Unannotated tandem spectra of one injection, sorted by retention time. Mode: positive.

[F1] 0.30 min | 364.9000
164.930 4
198.975 5
201.933 100
216.860 3
222.001 4
229.874 3
245.016 6
249.048 4
267.058 18
267.949 4
268.006 14
268.036 3
285.960 3
306.054 15

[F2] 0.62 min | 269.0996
118.032 7
147.058 13
220.096 7
250.880 12
269.100 100

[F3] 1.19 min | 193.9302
58.066 23
107.049 4
135.044 100
164.985 2
170.914 12
188.925 37
193.930 20

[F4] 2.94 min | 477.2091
65.995 4
70.066 8
86.097 9
103.008 5
104.107 12
137.103 5
146.868 6
184.073 12
193.863 5
319.783 6
477.211 100

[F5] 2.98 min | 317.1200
63.926 6
70.066 6
130.103 6
176.943 7
228.114 11
285.099 8
299.113 100
300.113 8

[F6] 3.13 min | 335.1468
146.859 6
335.146 100

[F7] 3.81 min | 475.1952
71.091 5
132.011 24
148.042 12
426.420 6
475.192 100

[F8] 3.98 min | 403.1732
137.061 8
147.840 5
403.168 100

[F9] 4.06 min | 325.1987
59.935 3
60.918 3
130.061 4
156.012 7
248.164 27
249.168 8
325.198 100

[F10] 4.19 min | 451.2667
208.109 3
252.741 2
377.231 3
418.195 2
449.345 3
451.270 100

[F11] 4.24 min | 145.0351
62.929 5
78.997 2
84.960 8
91.054 2
97.008 8
103.955 3
104.008 3
117.070 10
120.965 4
121.966 21
122.019 100
145.035 3

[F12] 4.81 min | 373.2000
79.054 11
81.070 11
93.070 9
105.070 37
107.049 8
133.065 51
133.102 9
147.080 12
161.060 37
169.100 8
189.054 58
337.179 11
355.189 32
373.198 100

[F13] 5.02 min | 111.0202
55.055 3
69.934 16
70.942 29
70.958 26
72.937 4
77.999 10
87.004 77
88.004 100
88.952 10
88.968 8
89.002 17
96.009 6
97.010 45
98.007 9

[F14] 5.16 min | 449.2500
78.037 2
323.146 4
449.251 100

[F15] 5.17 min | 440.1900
90.948 6
137.063 5
162.966 5
166.882 5
184.074 7
227.037 7
243.032 6
245.047 100
259.063 31
301.073 6
314.688 5
332.836 5
349.146 27
367.157 9

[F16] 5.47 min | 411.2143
67.055 7
411.214 100

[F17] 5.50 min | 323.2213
69.070 12
71.086 12
81.070 100
93.070 23
95.049 29
95.086 13
109.065 69
111.044 12
121.101 29
123.080 24
133.101 27
273.185 29
291.196 41
323.224 53

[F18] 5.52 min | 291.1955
67.055 19
81.070 28
91.054 16
93.070 30
95.086 18
107.049 17
107.086 20
109.065 18
119.085 18
121.102 22
135.080 34
149.132 15
273.186 21
291.193 100

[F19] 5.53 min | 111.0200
55.055 6
69.934 9
70.942 22
70.958 19
72.937 4
77.999 11
87.004 83
88.004 100
88.952 8
88.968 8
89.002 17
96.009 7
97.009 45
98.007 7

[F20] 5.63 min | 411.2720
81.070 6
85.991 3
86.096 7
118.980 3
120.013 3
156.199 4
184.074 7
189.006 6
231.060 4
411.272 100

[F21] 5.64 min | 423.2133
184.073 100
258.201 19
312.900 22
399.077 17

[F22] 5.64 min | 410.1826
112.925 16
151.113 15
161.096 16
170.995 18
174.990 33
184.073 18
185.011 22
189.006 59
199.025 31
203.021 21
273.064 32
351.149 18
369.156 100

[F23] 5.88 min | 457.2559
71.047 3
86.097 3
141.923 3
184.074 17
199.041 4
199.059 14
312.186 3
364.794 4
457.256 100

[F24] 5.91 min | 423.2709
151.073 4
184.073 23
200.204 4
320.105 4
423.272 100

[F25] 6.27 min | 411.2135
128.087 3
184.074 17
325.178 13
365.202 7
393.195 5
393.782 4
402.478 3
411.214 100

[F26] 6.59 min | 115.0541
57.935 11
72.937 9
73.930 4
73.938 3
74.938 100
90.948 3
92.948 35
110.959 4
115.054 16

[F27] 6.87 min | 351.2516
67.055 4
71.086 3
79.055 2
81.070 3
84.911 2
86.096 4
93.070 3
95.086 2
107.086 3
111.080 2
119.085 4
239.153 2
351.251 100

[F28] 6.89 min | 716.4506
57.070 5
71.086 3
85.101 4
86.097 52
104.107 3
125.000 4
146.982 3
184.073 100
185.076 3
480.698 4
533.380 30
559.664 3
644.174 3
657.374 11

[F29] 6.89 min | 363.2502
81.070 3
84.013 2
95.086 3
99.043 2
109.853 2
126.022 3
142.158 2
184.073 3
223.129 4
272.124 2
283.832 2
319.772 2
340.070 2
363.251 100

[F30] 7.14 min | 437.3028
86.097 17
125.933 5
173.824 5
184.074 34
204.980 5
211.204 4
391.432 5
393.686 5
437.303 100

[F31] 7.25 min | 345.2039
64.926 1
86.097 1
110.873 1
231.187 1
345.204 100

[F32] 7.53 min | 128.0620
55.935 49
57.935 38
59.931 94
69.070 10
85.007 42
86.941 17
88.968 15
100.957 9
104.952 25
116.972 48
117.959 13
118.967 100
120.965 16
128.062 50

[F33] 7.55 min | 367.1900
116.972 26
116.984 20
131.000 17
145.016 23
158.995 19
173.011 49
174.990 47
177.006 28
181.052 15
189.006 49
203.022 14
285.135 11
303.146 100
321.157 63

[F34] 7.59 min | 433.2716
57.070 2
69.070 2
81.070 3
83.086 2
86.096 5
113.000 47
156.078 2
169.026 100
184.073 12
203.073 2

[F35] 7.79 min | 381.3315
57.070 2
103.091 2
104.053 2
129.047 20
145.043 19
296.011 2
363.320 2
381.329 100

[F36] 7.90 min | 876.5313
86.097 49
146.982 10
184.073 100
185.076 13
237.134 2
341.306 5
386.037 3
423.980 3
693.466 3
817.474 3

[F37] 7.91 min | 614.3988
55.935 24
71.930 4
72.937 19
90.948 17
128.963 5
242.061 4
275.073 15
277.089 12
278.097 11
295.099 6
309.116 4
332.144 12
334.159 100
335.165 15

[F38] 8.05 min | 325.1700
115.964 8
116.972 28
143.000 8
157.016 6
174.990 22
185.011 8
189.006 22
203.020 9
233.900 47
238.878 19
243.885 10
261.895 100
279.904 9
293.211 6

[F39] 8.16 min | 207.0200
115.964 100
116.972 5
133.975 25
156.991 3
165.991 5
184.001 11

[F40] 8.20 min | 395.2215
116.972 25
116.984 22
131.000 25
145.015 13
158.995 29
173.011 51
174.990 56
177.006 29
185.010 13
189.006 61
203.020 24
313.167 37
331.178 100
349.189 57

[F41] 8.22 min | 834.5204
62.042 2
86.096 33
125.001 3
129.157 2
146.982 13
157.064 2
164.166 2
184.073 100
185.078 4
327.266 3
513.921 2
526.720 2
563.765 3
651.456 9

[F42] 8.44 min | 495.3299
155.032 11
184.073 11
341.305 8
417.057 8
495.328 100

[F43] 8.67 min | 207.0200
115.964 100
116.973 4
133.975 29
156.990 3
165.991 7
184.001 12

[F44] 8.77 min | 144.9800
62.929 20
103.956 12
120.965 2
121.966 100
144.982 4

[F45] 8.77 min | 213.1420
88.076 9
89.906 5
90.903 10
121.957 31
129.048 8
130.933 26
131.930 58
139.968 8
145.043 11
148.943 31
149.940 100
160.029 5
195.131 8
213.141 58

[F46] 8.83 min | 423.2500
116.972 32
116.984 30
158.995 24
170.995 21
173.011 55
174.990 66
177.005 42
181.052 22
187.027 26
189.006 100
203.021 27
341.197 42
359.208 99
377.218 42

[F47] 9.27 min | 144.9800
62.929 18
103.956 11
121.966 100
144.982 4

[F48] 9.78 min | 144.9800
62.929 18
103.956 11
121.966 100
144.982 3

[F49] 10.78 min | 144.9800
62.929 19
103.956 12
121.966 100
144.982 4

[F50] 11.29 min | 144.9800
62.929 19
103.956 11
121.966 100
144.982 5

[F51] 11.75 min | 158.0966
57.070 2
71.086 2
76.933 1
88.112 3
90.977 68
102.091 8
117.959 15
121.966 8
133.907 1
135.972 2
135.982 15
139.069 6
142.062 2
158.096 100

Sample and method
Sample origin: Mus musculus
Mass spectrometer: Q Exactive
Preparation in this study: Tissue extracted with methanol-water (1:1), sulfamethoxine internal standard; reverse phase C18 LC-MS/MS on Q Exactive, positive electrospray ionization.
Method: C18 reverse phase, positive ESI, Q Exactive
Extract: methanol-water (1:1)
Material: kidney
Sex: female
Data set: ABX 3D Mouse Plates 17-21
Keywords: Antibiotics, mouse models
